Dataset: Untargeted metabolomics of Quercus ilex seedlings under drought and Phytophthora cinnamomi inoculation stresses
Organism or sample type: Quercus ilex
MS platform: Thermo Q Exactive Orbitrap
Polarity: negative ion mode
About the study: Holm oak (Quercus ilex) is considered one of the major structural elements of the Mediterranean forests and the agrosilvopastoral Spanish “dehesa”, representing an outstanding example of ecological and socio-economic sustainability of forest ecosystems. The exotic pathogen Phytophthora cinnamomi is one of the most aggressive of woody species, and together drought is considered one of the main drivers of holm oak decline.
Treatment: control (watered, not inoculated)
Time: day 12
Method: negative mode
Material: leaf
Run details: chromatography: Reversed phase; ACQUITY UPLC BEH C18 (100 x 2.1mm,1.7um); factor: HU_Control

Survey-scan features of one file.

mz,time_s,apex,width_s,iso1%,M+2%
505.229,445,1.1e6,4,33,-
378.918,445,8.4e5,22,-,-
535.276,445,2.2e6,4,35,-
613.286,446,1.3e6,3,-,-
91.004,446,4.1e6,3,-,-
577.201,446,3.7e6,3,16,4
293.088,446,3.3e6,3,12,-
969.418,446,1.1e6,2,42,-
573.185,446,7.9e5,3,30,-
489.269,446,7.9e5,4,-,-
461.203,447,8.0e6,3,24,4
593.154,447,6.3e6,3,35,11
447.222,447,5.5e6,3,22,4
233.085,447,1.6e6,3,11,-
113.989,447,8.0e6,1,-,-
545.200,447,3.5e6,3,22,8
405.285,447,2.4e6,4,23,-
483.200,447,2.0e6,4,25,38
407.301,447,8.0e5,5,31,-
149.045,447,7.8e5,5,-,-
579.174,447,3.0e6,3,36,11
255.160,447,1.3e6,3,-,-
575.270,447,1.1e6,3,30,-
481.171,447,1.0e6,3,35,-
731.349,447,1.0e6,3,38,-
565.161,447,9.8e5,4,35,-
367.116,448,8.5e5,3,-,-
715.316,448,1.0e6,2,34,-
633.349,448,7.0e6,3,34,10
551.249,448,5.9e6,3,34,6
373.150,448,2.1e6,3,18,-
581.260,448,1.3e6,3,25,-
441.138,448,1.0e6,4,-,-
291.121,449,2.7e6,3,19,-
101.024,449,1.1e6,19,-,-
283.095,449,4.5e6,3,12,-
445.244,449,2.7e6,4,25,-
383.063,449,1.4e6,3,15,-
330.040,449,1.2e6,3,-,-
457.068,449,1.1e6,4,18,-
513.231,449,1.1e6,3,29,24
373.064,449,1.1e6,3,-,-
393.226,449,8.0e6,3,24,3
371.243,449,3.7e6,2,23,-
537.234,449,3.0e6,4,36,-
389.080,449,2.0e6,4,17,-
89.024,449,1.7e6,20,-,-
461.214,449,1.5e6,2,-,-
243.077,449,1.4e6,3,-,-
509.239,449,1.2e6,3,30,-
365.181,449,1.2e6,3,-,-
605.221,449,9.0e5,4,31,-
305.077,450,4.3e6,3,11,-
315.076,450,2.5e6,3,18,-
567.244,450,1.4e6,3,42,-
285.043,450,1.1e6,3,-,-
270.096,450,1.0e6,3,-,-
325.036,450,9.3e5,3,15,-
655.333,450,2.6e6,3,39,11
479.156,450,3.1e6,3,26,-
411.069,450,8.7e5,3,26,-
593.130,451,1.1e6,3,33,-
433.208,451,7.8e5,4,32,-
539.213,451,8.5e5,6,34,-
228.160,451,1.0e6,3,-,-
507.223,451,8.2e5,3,37,81
531.243,451,9.3e5,5,22,-
577.286,452,1.9e6,5,30,-
267.124,453,1.5e6,3,12,-
144.923,453,2.0e6,22,-,-
459.223,453,9.1e5,4,25,-
511.195,453,8.4e5,4,28,31
78.959,454,2.4e6,13,-,-
611.307,454,1.7e6,3,38,11
539.271,454,1.1e6,3,38,-
589.211,454,6.3e6,4,28,8
539.249,454,1.5e6,4,42,-
573.195,454,1.2e6,4,29,-
573.216,454,7.7e5,4,35,-
505.229,454,5.2e6,3,28,-
565.322,454,1.0e6,7,-,-
569.260,454,8.5e5,4,-,-
749.133,455,2.2e6,3,39,10
405.285,455,1.9e6,4,25,-
113.989,455,7.8e6,2,-,-
755.161,455,1.5e6,3,46,15
703.128,455,8.0e5,3,32,-
225.113,455,3.9e6,3,-,-
112.982,455,2.4e6,3,-,-
613.192,456,1.6e6,3,36,-
315.181,456,8.0e5,3,22,-
561.216,456,4.3e6,3,25,5
447.223,456,1.5e6,4,27,-
479.213,456,1.5e6,3,25,-
569.354,457,3.4e6,5,30,7
545.200,457,1.2e6,3,-,-
637.342,457,9.5e5,5,31,-
267.124,458,2.7e6,3,15,-
599.234,458,2.1e6,6,33,-
617.317,458,9.2e5,7,37,-
469.229,458,1.2e6,3,23,-
461.203,458,9.0e5,4,30,-
299.056,458,8.4e5,3,20,-
113.989,459,8.7e6,3,-,-
101.934,459,2.2e6,40,-,-
78.959,459,2.1e6,2,-,-
541.229,459,8.7e5,3,38,-
99.926,459,8.3e5,48,-,-
445.244,459,2.3e6,6,23,-
567.208,459,1.3e6,3,34,-
561.195,460,1.0e6,3,28,-
521.129,460,6.9e6,3,26,6
577.211,460,4.2e6,4,27,6
589.117,460,2.4e6,3,32,6
575.231,460,1.7e6,4,24,-
537.218,460,9.8e5,4,-,-
385.150,460,8.2e5,3,25,-
467.192,461,2.6e6,3,27,-
91.004,461,4.7e6,21,-,-
365.137,461,1.7e6,3,20,35
427.137,461,1.4e6,3,-,-
463.255,461,8.1e5,7,23,-
569.224,461,3.9e6,3,35,8
575.250,461,1.3e6,4,37,-
400.933,461,9.2e5,3,-,-
563.235,462,1.4e6,3,27,-
511.214,462,1.1e6,3,25,-
461.239,462,1.0e6,5,27,-
78.959,462,2.4e6,6,-,-
549.255,463,1.2e6,3,32,52
301.165,463,8.1e5,3,-,-
562.219,463,1.1e6,3,-,-
495.235,463,9.3e5,3,18,-
483.187,464,8.0e6,3,26,6
553.286,464,1.8e6,3,31,-
551.173,464,1.0e6,3,27,-
569.354,464,5.5e6,5,31,7
101.934,464,2.4e6,5,-,-
637.341,464,1.6e6,5,33,-
114.990,465,1.9e6,21,-,-
537.291,465,1.8e6,3,28,-
755.161,465,1.1e6,5,41,21
495.187,465,3.8e6,3,27,5
405.285,465,1.5e6,4,-,-
473.273,465,8.9e5,3,27,-
435.224,465,1.4e6,3,25,-
551.140,466,1.2e6,3,26,-
271.155,466,1.0e6,3,16,-
569.224,466,2.2e6,3,30,7
269.176,466,1.8e6,3,17,-
537.234,467,8.2e5,3,29,-
173.118,467,3.4e6,3,11,-
429.174,467,2.9e6,3,20,-
78.959,467,2.4e6,5,-,-
507.244,467,2.4e6,3,24,-
241.106,467,7.8e5,3,-,-
513.232,468,1.4e6,6,26,-
683.289,468,1.0e6,3,-,-
113.989,468,8.4e6,3,-,-
615.302,468,6.0e6,3,34,8
659.271,469,1.7e6,3,38,12
215.129,469,1.3e6,3,17,-
491.119,469,1.4e6,3,32,-
375.166,469,9.0e5,4,23,-
597.291,469,8.2e5,3,36,-
537.291,469,1.7e6,3,31,-
605.279,469,8.5e5,3,34,-
601.323,470,8.8e5,4,35,-
631.203,470,1.3e6,3,-,-
435.223,470,1.3e6,3,-,-
469.229,470,1.2e6,3,24,-
113.989,471,8.5e6,6,-,-
567.338,471,1.9e6,4,31,-
523.239,471,1.6e6,3,28,-
853.159,471,1.4e6,3,44,-
739.166,472,8.6e6,3,44,12
481.171,473,2.1e6,3,25,-
78.959,473,2.3e6,3,-,-
587.249,474,1.9e6,3,31,-
633.255,474,1.4e6,3,33,-
101.024,474,1.0e6,16,-,-
405.285,474,8.0e5,6,30,-
507.244,474,3.2e6,3,29,-
555.223,474,8.4e5,4,-,-
113.989,475,8.7e6,2,-,-
520.909,475,4.6e6,78,-,-
144.923,475,2.1e6,13,-,-
221.947,476,2.8e6,133,-,-
517.228,476,1.7e6,3,24,-
549.216,476,9.2e5,3,25,-
677.150,476,5.7e6,4,36,9
481.229,476,4.1e6,3,24,4
791.144,476,2.4e6,3,41,12
637.284,476,8.8e5,3,40,-
375.166,476,7.8e5,4,29,-
615.302,476,4.3e6,3,-,-
445.244,477,7.2e6,3,23,5
769.177,477,2.0e6,3,43,17
513.231,477,1.1e6,3,-,-
143.035,477,8.0e5,158,-,-
571.275,477,1.2e6,3,36,-
113.989,477,8.4e6,2,-,-
577.286,477,1.7e6,4,28,-
475.289,477,1.4e6,4,22,-
112.982,478,2.9e6,8,-,-
209.085,478,8.0e5,3,-,-
407.301,478,4.1e6,4,26,-
563.307,478,1.1e6,3,31,-
567.338,478,1.6e6,5,37,-
853.159,478,1.6e6,3,46,13
557.260,478,9.6e5,3,28,-
607.276,478,8.8e5,3,42,-
739.166,479,8.4e6,3,44,12
577.265,479,2.6e6,3,33,-
479.156,479,3.2e6,3,27,4
112.982,479,2.6e6,7,-,-
78.959,480,2.1e6,2,-,-
89.024,480,1.6e6,18,-,-
305.082,480,8.8e5,3,24,89
193.087,481,1.8e6,3,10,-
483.244,481,1.2e6,3,20,-
883.170,481,7.8e5,3,-,-
495.245,481,1.4e6,3,29,-
377.181,481,1.1e6,3,21,-
78.959,482,2.3e6,3,-,-
797.172,482,2.2e6,4,44,13
769.177,482,2.0e6,3,45,15
249.110,482,1.9e6,3,16,-
509.239,482,1.1e6,3,32,-
183.139,482,8.6e5,3,-,-
505.302,483,1.7e6,3,28,-
101.024,483,1.0e6,2,-,-
239.077,483,7.8e5,262,-,-
601.323,483,2.4e6,6,32,9
310.163,483,1.6e6,3,-,-
511.254,483,1.2e6,3,-,-
327.217,484,7.3e6,3,20,3
78.959,484,2.3e6,5,-,-
395.205,484,1.1e6,4,19,-
99.926,484,8.9e5,17,-,-
739.166,484,2.4e6,3,38,13
112.982,485,2.6e6,4,-,-
695.401,486,1.3e6,3,41,14
577.286,486,1.2e6,4,36,-
357.264,486,2.0e6,10,-,-
225.149,486,8.2e5,5,-,-
113.989,487,8.6e6,2,-,-
841.198,487,1.3e6,3,50,18
781.177,487,3.3e6,3,43,-
539.249,488,1.8e6,3,29,-
495.245,488,1.6e6,5,23,-
587.249,488,1.8e6,3,29,9
78.959,489,2.1e6,1,-,-
112.982,489,2.9e6,10,-,-
445.244,489,4.4e6,4,30,3
101.934,490,3.0e6,31,-,-
89.024,490,1.5e6,9,-,-
797.172,490,9.8e5,5,54,18
78.959,490,2.2e6,2,-,-
114.934,491,1.3e6,166,-,-
251.129,492,2.0e6,4,17,-
78.959,493,2.2e6,3,-,-
849.165,493,1.4e6,6,49,14
553.359,494,5.1e6,3,34,7
621.347,494,1.1e6,3,28,-
78.959,495,2.2e6,3,-,-
405.286,496,7.9e5,4,23,-
113.025,496,9.4e5,2,-,-
99.926,498,8.5e5,9,-,-
811.188,498,2.0e6,3,48,12
91.004,499,4.3e6,26,-,-
89.024,499,1.4e6,5,-,-
445.244,499,1.2e6,6,-,-
429.226,499,8.5e5,3,24,31
399.236,499,4.1e6,3,19,4
467.224,499,1.1e6,3,26,-
99.926,499,8.4e5,7,-,-
895.170,500,2.2e6,3,55,19
229.144,501,7.9e5,3,19,-
329.233,501,7.9e6,3,22,-
693.385,501,4.3e6,3,44,-
761.373,501,2.0e6,3,42,-
397.220,501,1.1e6,3,22,-
763.388,502,4.8e6,3,42,13
101.024,502,1.1e6,140,-,-
89.024,502,1.4e6,3,-,-
207.139,502,1.1e6,3,-,-
781.347,502,1.0e6,3,51,19
327.217,502,1.2e6,3,16,-
495.187,502,9.4e5,3,26,-
481.171,502,7.7e5,3,31,-
405.285,503,1.2e6,3,22,-
112.981,504,2.6e6,3,-,-
839.183,504,2.1e6,3,53,16
113.989,504,8.7e6,3,-,-
89.024,505,1.4e6,4,-,-
483.245,505,9.9e5,3,26,-
621.346,506,2.1e6,4,32,8
447.260,507,1.0e6,3,25,-
99.926,507,9.1e5,2,-,-
117.929,507,2.8e6,216,-,-
227.165,507,4.0e6,3,15,-
599.307,508,1.0e6,2,30,-
239.129,508,1.5e6,3,14,-
857.454,508,8.3e5,3,49,19
445.244,509,1.5e6,4,26,-
91.004,509,3.2e6,1,-,-
577.286,510,3.2e6,3,27,-
99.926,510,1.0e6,8,-,-
91.004,511,3.7e6,1,-,-
287.223,511,6.7e6,3,17,2
355.210,511,1.1e6,3,21,-
115.921,512,4.7e6,37,-,-
144.923,512,2.8e6,4,-,-
89.024,512,1.2e6,3,-,-
91.004,512,4.6e6,12,-,-
89.024,513,1.5e6,2,-,-
78.959,513,2.1e6,2,-,-
98.939,513,1.1e6,79,-,-
497.260,513,9.3e5,3,32,-
551.343,514,6.1e6,3,33,-
619.331,514,1.6e6,3,28,-
131.944,514,1.6e6,73,-,-
839.182,514,1.7e6,3,48,14
78.959,514,2.1e6,3,-,-
955.139,515,1.2e6,4,53,25
559.275,515,1.0e6,3,35,-
937.181,516,3.3e6,4,47,20
891.175,516,2.9e6,3,49,15
112.981,516,2.9e6,10,-,-
357.264,516,1.6e6,4,21,-
78.959,516,2.5e6,1,-,-
89.024,517,1.5e6,4,-,-
248.947,517,7.8e5,8,-,-
255.106,517,1.1e6,3,15,-
361.163,517,7.8e5,3,21,-
293.176,518,5.4e6,3,18,-
110.976,518,5.0e6,29,-,-
447.260,518,1.0e6,7,30,-
99.926,519,8.5e5,5,-,-
685.343,520,1.5e6,4,39,10
519.223,520,9.6e5,3,-,-
695.401,520,1.4e6,3,-,-
78.959,521,1.7e6,2,-,-
89.024,521,1.3e6,5,-,-
535.276,521,7.7e5,3,29,-
391.306,521,2.6e6,4,26,-
357.264,521,1.0e6,5,25,-
78.959,522,2.2e6,2,-,-
513.270,522,1.2e6,3,32,-
827.443,522,9.8e5,3,56,16
91.004,522,2.5e6,2,-,-
99.926,523,9.9e5,5,-,-
78.959,523,2.2e6,5,-,-
427.064,525,2.4e6,3,21,-
549.328,525,1.8e6,4,37,-
891.175,525,1.8e6,3,47,17
937.181,526,4.6e6,3,53,17
845.169,526,1.7e6,3,56,14
577.286,526,3.1e6,3,29,6
955.139,526,1.5e6,3,62,17
78.959,527,2.2e6,4,-,-
313.238,527,1.5e6,3,26,-
243.160,527,1.1e6,3,12,-
194.082,528,2.0e6,3,10,-
827.443,528,1.0e6,3,46,-
587.249,529,1.6e6,3,39,-
89.024,530,1.7e6,6,-,-
99.926,530,9.7e5,6,-,-
115.920,530,5.5e6,5,-,-
131.944,530,1.8e6,11,-,-
118.927,530,7.7e5,32,-,-
389.291,531,1.5e6,6,30,-
144.923,532,2.9e6,11,-,-
313.238,532,1.3e6,3,-,-
695.401,532,2.1e6,3,39,10
763.388,532,8.2e5,3,49,-
391.306,532,1.3e6,3,25,-
112.982,532,3.2e6,4,-,-
827.443,533,1.4e6,3,47,17
98.939,533,1.2e6,27,-,-
112.981,533,2.8e6,6,-,-
115.920,533,5.4e6,6,-,-
78.959,534,2.1e6,5,-,-
445.244,535,1.2e6,4,28,-
839.443,535,4.0e6,3,49,-
907.430,535,1.1e6,3,49,-
144.923,536,2.8e6,5,-,-
91.004,537,3.4e6,2,3,-
317.142,537,1.2e6,3,-,-
395.243,537,9.8e5,2,22,-
335.222,537,1.3e6,3,24,-
389.291,538,1.4e6,4,25,-
977.433,538,1.9e6,3,45,15
93.499,538,8.4e5,3,-,-
893.430,539,1.5e6,3,45,-
927.405,539,1.5e6,3,60,24
91.004,539,3.0e6,3,-,-
331.249,539,1.4e6,3,24,-
559.275,540,3.7e6,9,34,8
